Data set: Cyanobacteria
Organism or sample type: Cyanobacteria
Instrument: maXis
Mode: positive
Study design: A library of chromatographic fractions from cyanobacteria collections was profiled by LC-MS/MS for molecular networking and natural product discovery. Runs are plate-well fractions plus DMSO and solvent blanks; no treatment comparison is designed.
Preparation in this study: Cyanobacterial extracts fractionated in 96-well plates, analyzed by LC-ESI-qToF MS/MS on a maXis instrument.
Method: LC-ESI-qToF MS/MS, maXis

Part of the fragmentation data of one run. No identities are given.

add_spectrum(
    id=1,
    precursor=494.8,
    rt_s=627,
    peaks={45.4: 5, 157.1: 7, 159.0: 9, 184.9: 5, 226.9: 17, 294.9: 6, 420.3: 5, 430.9: 9, 465.8: 6, 472.8: 7, 489.8: 5, 492.2: 5, 492.6: 9, 494.6: 100}
)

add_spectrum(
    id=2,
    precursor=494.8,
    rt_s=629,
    peaks={85.5: 6, 159.0: 14, 162.1: 6, 227.0: 19, 242.3: 9, 271.3: 5, 272.3: 6, 294.9: 6, 362.9: 15, 408.8: 6, 412.1: 5, 492.6: 18, 494.6: 100, 494.6: 5}
)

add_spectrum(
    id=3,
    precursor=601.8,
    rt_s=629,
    peaks={104.6: 6, 159.0: 7, 188.9: 5, 227.0: 14, 273.2: 5, 289.2: 7, 294.9: 5, 295.0: 5, 362.9: 7, 406.3: 5, 430.9: 6, 598.4: 5, 599.9: 5, 601.5: 100}
)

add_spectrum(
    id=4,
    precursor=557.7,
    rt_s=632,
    peaks={208.9: 6, 216.9: 10, 227.0: 6, 312.2: 6, 357.2: 6, 362.9: 6, 366.9: 6, 376.9: 6, 420.9: 7, 516.5: 6, 518.2: 6, 554.4: 13, 555.4: 6, 557.4: 100}
)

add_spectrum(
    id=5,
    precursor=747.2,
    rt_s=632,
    peaks={159.0: 2, 184.9: 2, 227.0: 3, 653.3: 2, 654.3: 3, 693.3: 6, 694.3: 3, 709.4: 100, 710.4: 32, 711.4: 29, 746.8: 6, 747.0: 2}
)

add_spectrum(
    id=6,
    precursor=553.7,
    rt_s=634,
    peaks={159.0: 47, 214.2: 40, 226.9: 56, 268.3: 29, 283.3: 30, 466.5: 28, 519.3: 29, 548.9: 31, 550.4: 28, 550.9: 29, 551.3: 39, 551.6: 37, 553.4: 100, 553.9: 48}
)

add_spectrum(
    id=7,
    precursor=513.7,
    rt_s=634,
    peaks={184.9: 8, 205.2: 9, 227.0: 26, 242.9: 8, 268.6: 8, 306.9: 10, 308.9: 14, 471.8: 13, 489.8: 16, 510.6: 14, 510.8: 14, 511.3: 12, 511.8: 8, 513.4: 100}
)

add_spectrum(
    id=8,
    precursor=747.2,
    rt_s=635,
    peaks={227.0: 3, 654.3: 2, 693.4: 4, 694.4: 3, 709.4: 100, 709.5: 2, 710.4: 32, 711.4: 19, 712.4: 3, 746.8: 5}
)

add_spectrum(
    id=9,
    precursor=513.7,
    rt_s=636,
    peaks={97.9: 4, 108.4: 3, 226.9: 8, 242.9: 3, 243.0: 4, 308.9: 5, 309.9: 3, 470.3: 3, 489.9: 3, 510.6: 4, 511.3: 6, 511.8: 4, 513.4: 100, 514.0: 3}
)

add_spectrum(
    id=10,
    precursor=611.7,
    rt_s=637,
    peaks={124.1: 4, 135.1: 5, 159.0: 4, 214.2: 5, 243.2: 4, 312.0: 5, 325.5: 5, 337.1: 5, 376.9: 5, 442.9: 5, 609.4: 4, 610.0: 4, 611.4: 100, 611.9: 43}
)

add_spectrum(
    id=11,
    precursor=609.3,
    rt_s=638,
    peaks={123.1: 91, 124.1: 100, 165.0: 100, 201.0: 85, 227.0: 89, 229.1: 96, 272.2: 83, 338.9: 100, 400.8: 94, 472.9: 81, 473.9: 91, 509.3: 87, 540.8: 91, 606.4: 85}
)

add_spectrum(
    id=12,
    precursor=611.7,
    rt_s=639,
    peaks={226.9: 8, 231.2: 3, 242.9: 3, 269.0: 3, 289.2: 3, 472.9: 5, 542.4: 3, 575.1: 3, 608.7: 3, 608.9: 4, 609.4: 8, 609.7: 3, 611.4: 100, 611.9: 75}
)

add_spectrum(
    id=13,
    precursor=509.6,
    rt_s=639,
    peaks={132.9: 7, 155.1: 8, 183.1: 9, 211.1: 8, 308.9: 8, 347.9: 10, 439.2: 8, 472.3: 8, 507.3: 14, 507.3: 17, 507.8: 10, 509.3: 100, 509.6: 23, 509.6: 17}
)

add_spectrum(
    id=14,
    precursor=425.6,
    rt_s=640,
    peaks={94.1: 3, 95.6: 5, 288.9: 4, 305.1: 4, 310.5: 4, 357.1: 3, 371.9: 4, 376.8: 5, 382.2: 4, 386.2: 3, 423.2: 6, 423.3: 4, 425.4: 100, 425.5: 8}
)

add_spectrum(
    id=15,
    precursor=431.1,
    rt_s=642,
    peaks={51.2: 5, 133.1: 7, 159.0: 16, 184.9: 11, 227.0: 100, 228.0: 9, 252.9: 5, 311.3: 5, 362.9: 6, 428.2: 8, 428.9: 7, 429.3: 5, 429.3: 10}
)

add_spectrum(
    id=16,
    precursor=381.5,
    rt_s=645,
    peaks={145.9: 8, 176.0: 9, 176.1: 7, 184.9: 8, 203.2: 8, 215.1: 9, 255.1: 7, 271.9: 7, 342.2: 7, 362.4: 6, 366.5: 9, 379.3: 7, 379.3: 7, 381.3: 100}
)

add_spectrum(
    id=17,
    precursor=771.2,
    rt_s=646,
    peaks={159.0: 31, 226.9: 100, 294.9: 17, 338.0: 10, 362.9: 34, 430.9: 34, 465.2: 13, 498.9: 57, 566.8: 16, 566.9: 40, 627.5: 10, 634.9: 20, 702.9: 11, 771.5: 14}
)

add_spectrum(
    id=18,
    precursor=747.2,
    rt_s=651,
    peaks={159.0: 5, 227.0: 4, 333.1: 3, 430.9: 2, 631.4: 3, 653.3: 3, 663.5: 3, 693.4: 9, 709.4: 100, 710.4: 29, 711.4: 32, 744.8: 5, 745.4: 3, 746.8: 10}
)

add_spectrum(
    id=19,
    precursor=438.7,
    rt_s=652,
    peaks={185.9: 3, 223.1: 3, 227.0: 5, 243.9: 3, 312.3: 3, 315.2: 3, 371.2: 6, 372.2: 3, 401.2: 3, 422.4: 3, 437.2: 3, 437.2: 3, 438.5: 100, 438.8: 4}
)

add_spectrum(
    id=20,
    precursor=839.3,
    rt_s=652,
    peaks={159.0: 23, 215.1: 10, 226.9: 100, 228.0: 14, 294.9: 12, 309.2: 9, 362.9: 16, 430.9: 18, 519.4: 11, 566.9: 44, 634.9: 12, 702.9: 14, 770.9: 9, 839.5: 9}
)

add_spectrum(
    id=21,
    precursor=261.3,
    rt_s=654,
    peaks={87.3: 6, 107.9: 9, 127.1: 8, 140.9: 9, 207.1: 7, 244.0: 9, 259.1: 7, 259.1: 7, 259.1: 7, 259.3: 7, 261.1: 100}
)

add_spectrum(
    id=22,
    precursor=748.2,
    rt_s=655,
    peaks={226.9: 9, 430.9: 4, 433.2: 3, 447.2: 4, 608.9: 4, 653.3: 3, 693.4: 3, 695.4: 4, 709.4: 100, 710.4: 44, 711.4: 38, 712.4: 11, 745.4: 4, 747.9: 6}
)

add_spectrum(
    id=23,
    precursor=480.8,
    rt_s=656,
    peaks={97.4: 2, 187.9: 2, 228.2: 3, 228.3: 3, 242.3: 2, 254.3: 4, 256.3: 3, 372.6: 3, 413.3: 2, 441.3: 15, 442.3: 4, 478.3: 3, 480.5: 100, 480.6: 3}
)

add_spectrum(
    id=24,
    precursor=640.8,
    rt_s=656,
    peaks={214.2: 6, 226.9: 16, 243.5: 5, 288.9: 5, 346.2: 4, 372.3: 5, 472.9: 5, 483.5: 5, 504.9: 5, 507.1: 5, 639.0: 8, 640.4: 100, 640.6: 7, 640.9: 67}
)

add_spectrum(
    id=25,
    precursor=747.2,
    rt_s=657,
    peaks={161.0: 3, 226.9: 4, 243.2: 3, 447.9: 4, 540.9: 4, 633.4: 3, 654.3: 4, 692.1: 3, 693.4: 5, 709.4: 100, 710.4: 30, 711.4: 26, 744.8: 7, 746.8: 19}
)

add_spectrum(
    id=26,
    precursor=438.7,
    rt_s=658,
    peaks={144.1: 1, 184.9: 2, 191.7: 1, 243.1: 1, 303.1: 2, 303.9: 1, 328.2: 1, 371.2: 3, 409.5: 1, 436.2: 1, 438.5: 100, 438.6: 1, 439.0: 1, 439.0: 2}
)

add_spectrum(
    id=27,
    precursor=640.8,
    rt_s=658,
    peaks={135.0: 3, 159.0: 4, 226.9: 6, 243.9: 3, 297.2: 4, 362.9: 4, 430.9: 4, 483.5: 4, 635.9: 4, 638.3: 3, 638.5: 4, 640.4: 100, 640.9: 82, 641.1: 3}
)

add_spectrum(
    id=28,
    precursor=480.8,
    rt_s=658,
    peaks={162.8: 3, 185.1: 4, 227.0: 3, 242.3: 5, 256.3: 3, 257.3: 5, 270.3: 4, 276.9: 3, 284.3: 6, 344.0: 3, 371.2: 3, 441.3: 9, 479.0: 3, 480.5: 100}
)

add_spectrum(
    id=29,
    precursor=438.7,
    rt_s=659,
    peaks={188.0: 3, 214.2: 2, 255.3: 3, 297.9: 2, 315.1: 2, 348.8: 2, 356.6: 2, 356.6: 2, 371.2: 3, 399.2: 2, 406.3: 2, 438.5: 100, 438.6: 3, 438.9: 2}
)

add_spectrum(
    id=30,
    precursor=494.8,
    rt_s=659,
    peaks={159.0: 8, 182.3: 4, 196.1: 5, 227.0: 24, 270.3: 4, 322.9: 4, 362.9: 7, 408.8: 5, 430.9: 8, 431.3: 4, 453.8: 4, 455.3: 6, 492.6: 9, 494.6: 100}
)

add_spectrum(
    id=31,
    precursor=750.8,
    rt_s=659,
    peaks={159.0: 9, 226.9: 23, 353.9: 7, 430.9: 14, 521.2: 6, 663.5: 6, 709.4: 100, 710.4: 69, 711.4: 63, 712.4: 38, 713.4: 7, 746.8: 7, 747.8: 7, 750.4: 7}
)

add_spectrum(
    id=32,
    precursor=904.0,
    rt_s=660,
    peaks={159.0: 22, 226.9: 100, 294.9: 19, 362.9: 33, 430.9: 35, 481.5: 13, 498.9: 13, 521.3: 11, 538.2: 13, 566.2: 11, 566.9: 18, 634.9: 21, 702.9: 17, 703.9: 14}
)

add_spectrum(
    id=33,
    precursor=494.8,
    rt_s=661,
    peaks={157.0: 5, 159.0: 8, 184.9: 6, 226.9: 34, 242.3: 7, 254.3: 4, 270.3: 4, 381.3: 4, 430.9: 8, 448.5: 5, 489.8: 4, 492.5: 10, 493.2: 5, 494.6: 100}
)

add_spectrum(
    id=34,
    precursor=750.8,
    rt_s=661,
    peaks={307.1: 5, 320.9: 5, 656.3: 5, 693.3: 12, 694.4: 6, 695.3: 6, 709.4: 100, 710.4: 72, 711.4: 67, 712.4: 29, 713.4: 5, 747.8: 16, 748.9: 5, 750.7: 5}
)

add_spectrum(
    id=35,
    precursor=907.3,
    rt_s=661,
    peaks={159.0: 24, 227.0: 100, 362.9: 19, 430.9: 21, 431.9: 13, 538.2: 12, 582.2: 9, 631.2: 17, 634.9: 17, 702.9: 23, 768.5: 9, 770.8: 31, 903.6: 17, 904.6: 14}
)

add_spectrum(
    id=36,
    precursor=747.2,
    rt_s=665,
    peaks={131.0: 6, 226.0: 6, 227.0: 22, 299.2: 6, 321.9: 7, 430.9: 13, 467.5: 7, 709.4: 100, 710.4: 49, 711.4: 16, 743.8: 6, 744.8: 8, 746.9: 34, 747.4: 7}
)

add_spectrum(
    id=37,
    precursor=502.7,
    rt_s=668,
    peaks={184.9: 32, 184.9: 7, 227.0: 12, 252.9: 11, 253.9: 8, 303.0: 7, 320.9: 10, 328.3: 7, 364.9: 8, 364.9: 8, 463.2: 7, 500.5: 7, 500.8: 7, 502.5: 100}
)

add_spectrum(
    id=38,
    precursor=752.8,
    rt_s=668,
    peaks={226.9: 27, 280.9: 12, 419.2: 11, 430.9: 24, 526.9: 12, 629.1: 12, 673.3: 11, 693.4: 13, 709.4: 96, 710.4: 100, 711.4: 72, 712.4: 12, 749.5: 32, 750.6: 13}
)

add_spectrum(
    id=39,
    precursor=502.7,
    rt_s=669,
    peaks={145.1: 8, 162.9: 9, 184.9: 15, 225.1: 9, 226.9: 12, 227.9: 15, 252.9: 9, 362.9: 14, 371.2: 12, 388.8: 8, 439.2: 8, 457.3: 9, 500.5: 18, 502.5: 100}
)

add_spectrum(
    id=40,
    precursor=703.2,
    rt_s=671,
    peaks={159.0: 25, 226.9: 65, 228.0: 10, 294.9: 7, 362.9: 37, 363.9: 7, 430.9: 100, 431.9: 26, 498.9: 26, 499.9: 10, 566.9: 24, 669.5: 8, 701.4: 12, 703.6: 8}
)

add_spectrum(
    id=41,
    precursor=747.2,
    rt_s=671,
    peaks={134.0: 9, 195.0: 11, 205.1: 9, 227.0: 36, 263.1: 10, 295.0: 9, 700.2: 9, 709.4: 100, 710.4: 26, 711.4: 28, 742.8: 9, 744.6: 9, 744.8: 12, 746.8: 50}
)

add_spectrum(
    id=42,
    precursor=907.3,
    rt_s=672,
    peaks={159.0: 15, 227.0: 100, 294.9: 15, 362.9: 24, 430.9: 18, 537.2: 18, 566.9: 15, 631.3: 21, 634.9: 18, 702.9: 25, 703.9: 16, 770.9: 29, 903.6: 21, 904.6: 27}
)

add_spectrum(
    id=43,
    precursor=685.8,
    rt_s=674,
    peaks={226.9: 29, 228.9: 8, 235.1: 8, 315.2: 8, 322.9: 8, 362.9: 16, 430.9: 15, 455.3: 8, 549.4: 9, 574.0: 8, 676.7: 8, 682.6: 9, 683.4: 21, 685.4: 100}
)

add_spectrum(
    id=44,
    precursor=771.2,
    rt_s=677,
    peaks={159.0: 21, 226.9: 100, 277.2: 10, 362.9: 45, 430.9: 54, 431.9: 10, 498.9: 70, 499.9: 9, 566.9: 41, 567.9: 9, 634.9: 30, 702.9: 26, 769.5: 10, 771.5: 18}
)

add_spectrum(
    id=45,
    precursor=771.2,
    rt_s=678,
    peaks={71.9: 11, 159.0: 18, 226.9: 100, 362.9: 19, 430.9: 44, 498.9: 33, 566.9: 32, 567.9: 10, 568.9: 16, 634.9: 34, 702.9: 10, 768.2: 13, 770.8: 16, 771.5: 26}
)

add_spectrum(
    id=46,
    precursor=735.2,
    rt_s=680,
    peaks={159.0: 15, 218.9: 10, 227.0: 100, 295.0: 10, 349.2: 10, 362.9: 30, 425.1: 9, 430.9: 22, 452.5: 10, 498.9: 26, 566.9: 10, 634.9: 11, 734.8: 10, 735.5: 19}
)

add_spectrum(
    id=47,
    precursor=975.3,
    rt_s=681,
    peaks={159.0: 9, 226.9: 100, 362.9: 35, 430.9: 21, 469.9: 9, 495.6: 11, 496.5: 11, 566.9: 22, 634.9: 16, 702.9: 29, 770.8: 22, 805.4: 10, 838.8: 16, 971.7: 10}
)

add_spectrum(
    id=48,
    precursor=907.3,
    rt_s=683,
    peaks={159.0: 19, 227.0: 100, 362.9: 30, 430.9: 22, 565.2: 16, 566.9: 38, 607.2: 17, 626.3: 17, 631.3: 17, 634.9: 42, 702.9: 23, 770.8: 27, 903.6: 41, 904.6: 25}
)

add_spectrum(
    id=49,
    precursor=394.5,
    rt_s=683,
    peaks={134.1: 19, 144.5: 7, 145.1: 6, 159.0: 11, 160.0: 7, 226.9: 12, 277.2: 6, 277.4: 8, 313.2: 8, 322.6: 7, 323.3: 12, 347.8: 6, 394.2: 7, 394.3: 100}
)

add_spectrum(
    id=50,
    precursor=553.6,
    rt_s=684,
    peaks={109.1: 9, 227.0: 10, 248.0: 8, 439.3: 7, 441.2: 10, 470.9: 7, 497.3: 100, 498.3: 26, 499.3: 7, 550.6: 15, 551.4: 20, 553.4: 8, 553.4: 26, 553.6: 12}
)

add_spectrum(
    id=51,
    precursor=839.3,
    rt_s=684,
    peaks={159.0: 22, 191.8: 11, 223.0: 11, 227.0: 100, 294.9: 11, 362.9: 29, 430.9: 25, 431.9: 15, 498.9: 19, 566.9: 40, 634.9: 25, 702.9: 29, 837.6: 15, 839.6: 15}
)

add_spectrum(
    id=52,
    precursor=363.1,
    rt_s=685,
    peaks={91.0: 5, 158.2: 5, 159.0: 70, 160.0: 5, 189.1: 5, 227.0: 100, 228.0: 5, 229.0: 6, 252.9: 7, 294.9: 8, 361.1: 10, 361.2: 6, 363.2: 10, 363.3: 9}
)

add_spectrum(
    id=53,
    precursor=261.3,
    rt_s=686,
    peaks={49.4: 7, 140.1: 6, 167.0: 5, 192.0: 7, 199.2: 7, 234.1: 6, 259.1: 8, 261.1: 100, 261.2: 5}
)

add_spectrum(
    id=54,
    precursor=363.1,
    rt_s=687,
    peaks={61.7: 7, 91.0: 10, 108.0: 6, 124.9: 6, 125.9: 5, 159.0: 68, 226.9: 100, 228.0: 5, 253.3: 6, 276.7: 5, 293.2: 6, 361.3: 5, 363.2: 7, 363.2: 11}
)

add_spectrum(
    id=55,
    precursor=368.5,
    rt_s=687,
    peaks={171.6: 10, 196.1: 9, 203.0: 7, 282.3: 52, 283.3: 13, 298.3: 11, 301.2: 7, 308.3: 16, 326.3: 45, 327.3: 29, 368.2: 9, 368.3: 100, 368.4: 21, 368.5: 10}
)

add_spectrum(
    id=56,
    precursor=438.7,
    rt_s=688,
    peaks={80.5: 2, 214.3: 2, 242.3: 3, 271.0: 2, 358.2: 2, 371.0: 2, 371.2: 2, 372.2: 2, 375.0: 2, 395.5: 2, 398.8: 2, 438.4: 2, 438.5: 100, 438.6: 2}
)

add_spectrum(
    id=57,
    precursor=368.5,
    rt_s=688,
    peaks={83.6: 10, 136.2: 10, 138.0: 11, 216.9: 9, 282.3: 66, 283.3: 21, 302.2: 8, 308.3: 14, 312.3: 21, 326.3: 79, 327.3: 20, 327.4: 8, 368.3: 100, 368.4: 28}
)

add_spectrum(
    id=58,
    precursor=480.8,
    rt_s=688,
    peaks={84.6: 6, 159.0: 4, 240.3: 4, 254.3: 5, 256.3: 4, 355.7: 5, 371.2: 5, 410.3: 5, 413.2: 4, 415.3: 5, 441.3: 7, 473.3: 4, 478.5: 5, 480.5: 100}
)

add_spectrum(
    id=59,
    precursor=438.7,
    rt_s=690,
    peaks={108.0: 2, 214.2: 2, 301.2: 2, 340.4: 2, 371.2: 6, 372.2: 2, 385.6: 2, 386.6: 2, 437.1: 2, 438.3: 2, 438.4: 2, 438.4: 2, 438.5: 100, 438.8: 2}
)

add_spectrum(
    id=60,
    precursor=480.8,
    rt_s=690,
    peaks={136.7: 5, 150.6: 7, 228.2: 5, 228.3: 5, 230.2: 5, 238.3: 5, 243.9: 5, 256.3: 8, 257.6: 4, 278.0: 6, 338.9: 7, 441.3: 7, 477.2: 5, 480.5: 100}
)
